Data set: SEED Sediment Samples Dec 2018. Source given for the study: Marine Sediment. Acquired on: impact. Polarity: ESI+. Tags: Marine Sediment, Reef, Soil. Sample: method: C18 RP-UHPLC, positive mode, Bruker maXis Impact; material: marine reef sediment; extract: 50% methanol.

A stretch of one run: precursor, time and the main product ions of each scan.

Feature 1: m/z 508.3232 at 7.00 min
* 227.2010 -> 999;
* 475.2866 -> 304;
* 228.2029 -> 197;
* 483.2726 -> 186;
* 461.2558 -> 149;
* 483.7709 -> 117;
* 475.7891 -> 116;
* 233.0731 -> 107;
* 461.7586 -> 81;
* 356.1375 -> 62;
* 207.0543 -> 62;
* 189.0449 -> 61;
* 476.2923 -> 57;
* 453.2753 -> 53;
* 462.2586 -> 53;
* 144.0768 -> 47;
* 163.0258 -> 46;
* 491.2578 -> 46

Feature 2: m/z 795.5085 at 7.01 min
* 795.5085 -> 999;
* 227.2005 -> 8;
* 228.2043 -> 5

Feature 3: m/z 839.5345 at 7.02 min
* 839.5346 -> 999;
* 227.2003 -> 12;
* 228.2040 -> 6

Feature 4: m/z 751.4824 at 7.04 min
* 751.4822 -> 999;
* 227.2009 -> 6

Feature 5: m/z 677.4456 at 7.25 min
* 677.4445 -> 999;
* 308.7596 -> 18

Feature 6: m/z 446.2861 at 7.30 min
* 446.2856 -> 999;
* 89.0582 -> 179;
* 444.3344 -> 121;
* 443.7764 -> 106

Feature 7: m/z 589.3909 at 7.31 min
* 589.3926 -> 999;
* 558.0175 -> 86;
* 133.0835 -> 42

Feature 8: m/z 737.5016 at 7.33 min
* 737.5029 -> 999;
* 303.2315 -> 7;
* 133.0863 -> 6

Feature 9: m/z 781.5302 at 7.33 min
* 781.5281 -> 999;
* 303.2308 -> 11

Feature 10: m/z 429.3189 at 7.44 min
* 429.3190 -> 999;
* 311.2945 -> 133;
* 312.3011 -> 27

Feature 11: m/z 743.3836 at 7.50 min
* 743.3849 -> 999

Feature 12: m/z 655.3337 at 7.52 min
* 655.3348 -> 999;
* 363.1717 -> 18;
* 307.1193 -> 12;
* 599.2814 -> 12

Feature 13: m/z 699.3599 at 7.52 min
* 699.3630 -> 999;
* 697.4177 -> 66;
* 644.0089 -> 59

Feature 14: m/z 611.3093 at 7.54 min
* 611.3090 -> 999;
* 307.2603 -> 18;
* 177.1115 -> 11;
* 609.3511 -> 11

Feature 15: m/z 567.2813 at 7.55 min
* 567.2815 -> 999;
* 227.2007 -> 9

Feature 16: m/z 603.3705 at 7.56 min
* 603.3719 -> 999;
* 601.3991 -> 64;
* 133.0877 -> 60;
* 307.2637 -> 53;
* 82.9441 -> 51

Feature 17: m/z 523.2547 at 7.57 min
* 523.2554 -> 999;
* 521.3027 -> 8

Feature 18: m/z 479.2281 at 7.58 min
* 479.2291 -> 999;
* 479.3279 -> 16

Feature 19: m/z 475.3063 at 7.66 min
* 475.3056 -> 999;
* 472.2909 -> 104;
* 473.3416 -> 47;
* 472.8003 -> 40

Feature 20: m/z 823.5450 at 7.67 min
* 823.5408 -> 999;
* 507.2747 -> 145;
* 305.2527 -> 76;
* 256.2414 -> 57;
* 307.2602 -> 52

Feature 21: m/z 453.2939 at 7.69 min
* 453.2921 -> 999;
* 453.7931 -> 509

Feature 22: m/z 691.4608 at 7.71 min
* 691.4611 -> 999;
* 688.4639 -> 20;
* 689.4288 -> 13;
* 302.2480 -> 12

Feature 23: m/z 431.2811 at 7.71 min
* 431.2786 -> 999;
* 80.9486 -> 72;
* 429.2761 -> 69

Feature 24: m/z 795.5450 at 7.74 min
* 795.5440 -> 999

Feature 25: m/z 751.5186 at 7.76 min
* 751.5190 -> 999

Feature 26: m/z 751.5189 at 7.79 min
* 751.5184 -> 999;
* 354.0747 -> 13

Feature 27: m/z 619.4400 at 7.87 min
* 619.4395 -> 999;
* 540.0068 -> 354;
* 477.9895 -> 137;
* 558.0165 -> 110;
* 393.9707 -> 79;
* 475.9955 -> 70;
* 455.9872 -> 63;
* 415.9728 -> 58;
* 413.9764 -> 53;
* 331.9539 -> 45;
* 541.0090 -> 28;
* 351.9595 -> 19;
* 457.9858 -> 18;
* 289.9446 -> 18;
* 269.9364 -> 17;
* 125.9915 -> 15;
* 291.9399 -> 14;
* 353.9552 -> 14

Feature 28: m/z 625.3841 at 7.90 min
* 622.0286 -> 999;
* 623.0313 -> 254;
* 540.0052 -> 117;
* 477.9903 -> 46;
* 625.3837 -> 43;
* 558.0159 -> 36;
* 455.9890 -> 25;
* 393.9699 -> 25;
* 475.9933 -> 22

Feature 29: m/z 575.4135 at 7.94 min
* 575.4088 -> 999;
* 307.2651 -> 75;
* 519.2663 -> 59;
* 221.1332 -> 46

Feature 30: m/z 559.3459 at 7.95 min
* 559.3454 -> 999;
* 307.2607 -> 27;
* 308.2684 -> 16;
* 556.3382 -> 15;
* 95.0852 -> 12;
* 81.0691 -> 11
